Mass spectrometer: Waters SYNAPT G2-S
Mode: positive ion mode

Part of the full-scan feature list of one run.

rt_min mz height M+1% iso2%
9.80 559.299 2.7e2 - -
9.80 635.311 2.6e2 - -
9.81 388.174 3.5e2 - -
9.81 331.207 5.0e2 - -
9.81 139.122 2.6e2 - -
9.82 493.270 3.3e2 - -
9.82 514.281 3.0e2 47 -
9.83 325.154 4.5e2 - -
9.83 493.278 3.0e2 - -
9.83 129.101 2.5e2 - -
9.84 447.265 3.1e2 - -
9.84 221.028 3.0e2 - -
9.85 274.178 4.7e2 - -
9.85 244.640 4.1e2 - -
9.85 308.705 3.2e2 - -
9.86 279.090 2.5e2 - -
9.86 171.148 3.2e2 - -
9.86 157.131 2.9e2 - -
9.86 198.157 2.7e2 - -
9.86 365.142 2.7e2 - -
9.86 221.025 3.6e2 - -
9.87 303.065 3.2e2 - -
9.89 245.140 2.9e2 - -
9.89 503.273 4.9e2 32 -
9.89 332.214 2.8e2 - -
9.89 360.189 2.6e2 - -
9.90 245.061 2.6e2 - -
9.91 175.624 3.7e2 - -
9.92 98.975 3.0e2 - -
9.92 571.312 4.3e2 - -
9.92 111.091 4.7e2 - -
9.92 229.047 4.4e2 - -
9.92 221.027 3.0e2 - -
9.92 59.060 2.6e2 - -
9.93 492.272 5.1e2 27 -
9.93 388.169 2.9e2 - -
9.93 170.126 4.6e2 - -
9.96 308.704 4.9e2 22 -
9.96 325.211 3.8e2 - -
9.96 447.267 3.2e2 - -
9.96 274.178 3.1e2 - -
9.96 171.146 3.0e2 - -
9.96 635.311 2.5e2 - -
9.97 229.049 3.5e2 - -
9.98 360.189 2.7e2 - -
9.99 244.639 3.0e2 - -
9.99 229.046 2.7e2 - -
10.00 291.132 4.8e2 - -
10.00 514.289 3.7e2 - -
10.00 325.208 3.0e2 - -
10.01 331.209 4.9e2 - -
10.01 274.177 4.5e2 - -
10.01 514.281 2.8e2 - -
10.02 571.306 2.9e2 54 -
10.02 331.709 2.8e2 - -
10.04 558.315 4.1e2 - -
10.04 98.975 3.0e2 - -
10.05 634.310 3.8e2 - -
10.06 514.281 2.7e2 - -
10.06 111.091 2.6e2 - -
10.07 229.048 2.9e2 - -
10.07 244.643 2.7e2 - -
10.08 325.153 3.1e2 - -
10.08 634.308 3.5e2 - -
10.08 492.274 3.6e2 - -
10.09 331.712 3.0e2 - -
10.10 503.271 2.7e2 - -
10.11 635.312 2.8e2 - -
10.11 268.175 2.7e2 - -
10.13 325.210 3.1e2 - -
10.14 308.707 3.2e2 - -
10.14 170.127 3.2e2 - -
10.15 111.090 3.2e2 - -
10.15 342.716 2.6e2 - -
10.18 129.101 2.6e2 - -
10.18 571.308 4.4e2 29 -
10.18 634.305 4.9e2 - -
10.18 388.172 3.1e2 - -
10.19 325.154 3.7e2 - -
10.19 245.063 2.8e2 - -
10.20 331.711 4.8e2 - -
10.20 365.146 2.6e2 - -
10.21 635.308 2.8e2 39 -
10.21 274.176 4.7e2 - -
10.21 515.291 3.5e2 - -
10.21 244.639 3.3e2 - -
10.21 268.177 2.8e2 - -
10.22 171.146 3.6e2 - -
10.22 170.127 3.9e2 - -
10.22 229.048 3.7e2 - -
10.22 324.202 2.9e2 - -
10.23 513.305 3.7e2 36 -
10.23 558.315 4.8e2 - -
10.24 359.160 3.2e2 - -
10.24 559.301 2.7e2 - -
10.24 238.641 2.6e2 - -
10.24 571.303 2.8e2 - -
10.25 365.148 2.5e2 - -
10.25 325.211 5.0e2 - -
10.25 325.155 3.5e2 - -
